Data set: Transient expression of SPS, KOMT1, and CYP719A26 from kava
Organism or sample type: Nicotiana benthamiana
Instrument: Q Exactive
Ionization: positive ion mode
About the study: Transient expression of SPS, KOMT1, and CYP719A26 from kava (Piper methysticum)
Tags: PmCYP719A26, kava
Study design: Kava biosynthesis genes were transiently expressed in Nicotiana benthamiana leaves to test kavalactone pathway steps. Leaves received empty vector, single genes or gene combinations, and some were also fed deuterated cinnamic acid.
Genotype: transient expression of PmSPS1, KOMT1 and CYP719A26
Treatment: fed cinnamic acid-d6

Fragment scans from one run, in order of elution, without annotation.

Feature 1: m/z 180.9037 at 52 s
```text
96.922; 106
112.896; 999
180.904; 211
```

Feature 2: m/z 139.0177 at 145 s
```text
56.965; 999
79.021; 274
97.991; 72
111.044; 100
122.068; 87
```

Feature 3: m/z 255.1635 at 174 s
```text
72.081; 192
89.107; 194
167.064; 999
238.137; 146
255.164; 52
```

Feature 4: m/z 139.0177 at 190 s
```text
56.965; 999
79.021; 106
97.991; 107
111.044; 105
122.068; 85
```

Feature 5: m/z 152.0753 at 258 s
```text
88.004; 67
88.023; 28
96.086; 191
97.010; 46
124.080; 804
152.075; 999
```

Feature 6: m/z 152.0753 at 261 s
```text
96.086; 227
124.080; 826
152.075; 999
```

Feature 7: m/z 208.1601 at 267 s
```text
84.960; 586
125.986; 123
137.087; 999
143.996; 38
208.160; 756
```

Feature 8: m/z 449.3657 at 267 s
```text
72.081; 100
137.087; 349
208.160; 742
225.186; 999
```

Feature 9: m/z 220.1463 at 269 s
```text
72.081; 156
73.084; 74
131.049; 512
132.052; 999
203.126; 888
```

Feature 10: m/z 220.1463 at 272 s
```text
72.081; 158
73.084; 65
104.057; 33
131.049; 534
132.052; 999
203.126; 959
```

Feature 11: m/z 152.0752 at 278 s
```text
96.085; 247
124.080; 867
152.075; 999
```

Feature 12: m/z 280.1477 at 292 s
```text
138.063; 953
139.069; 999
280.148; 309
```

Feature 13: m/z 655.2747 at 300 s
```text
177.079; 999
185.042; 371
339.132; 388
```

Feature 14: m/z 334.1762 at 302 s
```text
85.028; 113
135.074; 359
136.080; 701
137.087; 362
155.097; 999
171.042; 48
172.045; 68
```

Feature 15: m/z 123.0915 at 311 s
```text
56.965; 402
70.012; 277
79.018; 999
88.023; 324
123.091; 179
```

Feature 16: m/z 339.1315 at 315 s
```text
177.079; 198
185.042; 999
339.131; 323
```

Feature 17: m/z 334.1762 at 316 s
```text
85.028; 82
135.074; 221
136.080; 508
137.087; 186
155.097; 999
```

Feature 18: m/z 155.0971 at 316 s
```text
107.079; 86
108.086; 179
135.074; 544
136.080; 999
137.087; 172
155.097; 46
```

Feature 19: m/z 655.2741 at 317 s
```text
177.079; 116
185.042; 744
339.132; 999
```

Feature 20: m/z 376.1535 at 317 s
```text
148.047; 36
177.051; 221
178.058; 999
179.064; 319
197.074; 745
```

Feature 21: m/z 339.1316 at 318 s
```text
177.079; 198
185.042; 999
339.132; 320
```

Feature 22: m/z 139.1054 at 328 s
```text
56.965; 196
80.060; 31
81.067; 27
106.073; 38
107.079; 29
108.089; 92
109.095; 355
123.075; 19
124.082; 56
139.105; 999
```

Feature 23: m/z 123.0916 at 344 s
```text
56.965; 411
70.012; 280
79.018; 999
88.023; 368
123.091; 234
```

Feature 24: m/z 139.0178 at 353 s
```text
56.965; 999
97.991; 105
111.044; 60
122.068; 38
```

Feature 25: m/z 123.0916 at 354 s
```text
56.965; 381
70.013; 270
79.018; 999
88.023; 333
123.091; 242
```

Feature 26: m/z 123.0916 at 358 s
```text
56.965; 392
70.013; 280
79.018; 999
88.023; 336
123.091; 235
```

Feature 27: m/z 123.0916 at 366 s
```text
56.965; 394
70.013; 279
79.018; 999
88.023; 340
123.091; 234
```

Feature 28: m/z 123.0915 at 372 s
```text
56.965; 397
70.012; 269
79.018; 999
88.023; 336
123.091; 245
```

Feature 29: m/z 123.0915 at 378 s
```text
56.965; 406
70.012; 263
79.018; 999
88.023; 334
123.091; 280
```

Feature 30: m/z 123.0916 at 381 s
```text
56.965; 407
70.013; 265
79.018; 999
88.023; 350
123.091; 280
```

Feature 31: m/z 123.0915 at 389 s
```text
56.965; 381
70.012; 281
79.018; 999
88.023; 332
123.091; 268
```

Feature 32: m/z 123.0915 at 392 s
```text
56.965; 396
70.012; 271
79.018; 999
88.023; 333
123.091; 280
```

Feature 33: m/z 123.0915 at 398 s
```text
56.965; 419
70.013; 260
79.018; 999
88.023; 345
123.091; 314
```

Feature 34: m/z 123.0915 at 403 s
```text
56.965; 393
70.012; 263
79.018; 999
88.023; 336
123.091; 307
```

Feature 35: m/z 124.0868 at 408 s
```text
56.965; 27
58.961; 25
60.958; 154
72.009; 73
80.016; 70
81.014; 418
83.060; 60
89.021; 25
90.019; 226
96.044; 17
124.087; 999
```

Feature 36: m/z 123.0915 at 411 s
```text
56.965; 401
70.013; 270
79.018; 999
88.023; 348
123.091; 330
```

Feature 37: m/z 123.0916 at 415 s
```text
56.965; 404
70.012; 269
79.018; 999
88.023; 344
123.091; 358
```

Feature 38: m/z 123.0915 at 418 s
```text
56.965; 393
70.013; 256
79.018; 999
88.023; 355
123.091; 317
```

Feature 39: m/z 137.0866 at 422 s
```text
91.054; 47
109.092; 999
137.087; 524
```

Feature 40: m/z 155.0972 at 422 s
```text
72.937; 84
90.948; 45
107.079; 123
108.085; 197
109.092; 34
113.964; 169
131.974; 58
135.074; 498
136.080; 999
137.087; 180
155.096; 44
```

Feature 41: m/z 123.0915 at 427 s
```text
56.965; 393
70.013; 263
79.018; 999
88.023; 355
123.091; 371
```

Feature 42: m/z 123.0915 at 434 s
```text
56.965; 393
70.012; 273
79.018; 999
88.023; 359
123.091; 356
```

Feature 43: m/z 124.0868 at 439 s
```text
56.965; 17
58.961; 29
60.958; 140
71.011; 13
72.009; 56
79.018; 15
80.016; 58
81.014; 338
83.060; 55
89.021; 15
90.019; 177
107.060; 16
124.087; 999
```

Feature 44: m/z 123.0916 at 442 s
```text
56.965; 405
70.013; 258
79.018; 999
88.023; 360
123.091; 416
```

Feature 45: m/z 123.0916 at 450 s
```text
56.965; 415
70.013; 286
79.018; 999
88.023; 365
123.091; 405
```

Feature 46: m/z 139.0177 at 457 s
```text
56.965; 999
97.991; 68
111.044; 73
122.068; 81
```

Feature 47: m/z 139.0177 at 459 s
```text
56.965; 999
97.991; 104
111.044; 48
122.068; 87
```

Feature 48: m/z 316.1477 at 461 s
```text
121.065; 474
122.071; 186
148.047; 63
149.053; 66
167.064; 36
177.051; 144
178.057; 874
179.064; 999
196.090; 30
316.148; 95
```

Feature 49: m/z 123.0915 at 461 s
```text
56.965; 391
70.013; 254
79.018; 999
88.023; 364
123.091; 423
```

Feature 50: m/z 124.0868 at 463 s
```text
56.965; 17
58.961; 22
60.958; 107
72.009; 55
79.018; 9
80.016; 42
81.014; 268
83.060; 47
89.021; 8
90.020; 143
96.045; 9
107.060; 9
124.087; 999
```

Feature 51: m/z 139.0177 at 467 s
```text
56.965; 999
97.991; 83
111.044; 106
122.068; 44
```

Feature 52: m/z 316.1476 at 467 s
```text
121.065; 433
122.071; 195
148.047; 71
149.053; 83
177.051; 156
178.058; 905
179.064; 999
316.148; 131
```

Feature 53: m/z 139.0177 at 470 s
```text
56.965; 999
97.991; 51
111.044; 113
122.068; 90
```

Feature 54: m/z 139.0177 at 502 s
```text
56.965; 999
94.065; 35
97.992; 44
111.044; 106
122.068; 96
```

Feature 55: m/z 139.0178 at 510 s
```text
56.965; 999
94.065; 34
95.031; 39
97.991; 43
111.044; 107
122.068; 47
```

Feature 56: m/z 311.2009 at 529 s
```text
124.084; 58
125.090; 999
126.096; 390
266.143; 744
```

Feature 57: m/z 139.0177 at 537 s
```text
56.965; 999
94.065; 36
95.031; 32
97.991; 58
111.044; 152
122.068; 91
```

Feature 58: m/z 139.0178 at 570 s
```text
56.965; 999
80.948; 49
93.070; 31
97.991; 48
98.060; 46
111.044; 145
122.068; 181
```

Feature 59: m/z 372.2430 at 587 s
```text
268.263; 188
269.266; 778
372.243; 999
```

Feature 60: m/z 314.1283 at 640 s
```text
120.044; 65
195.091; 101
221.071; 136
239.081; 999
296.118; 103
314.128; 353
```
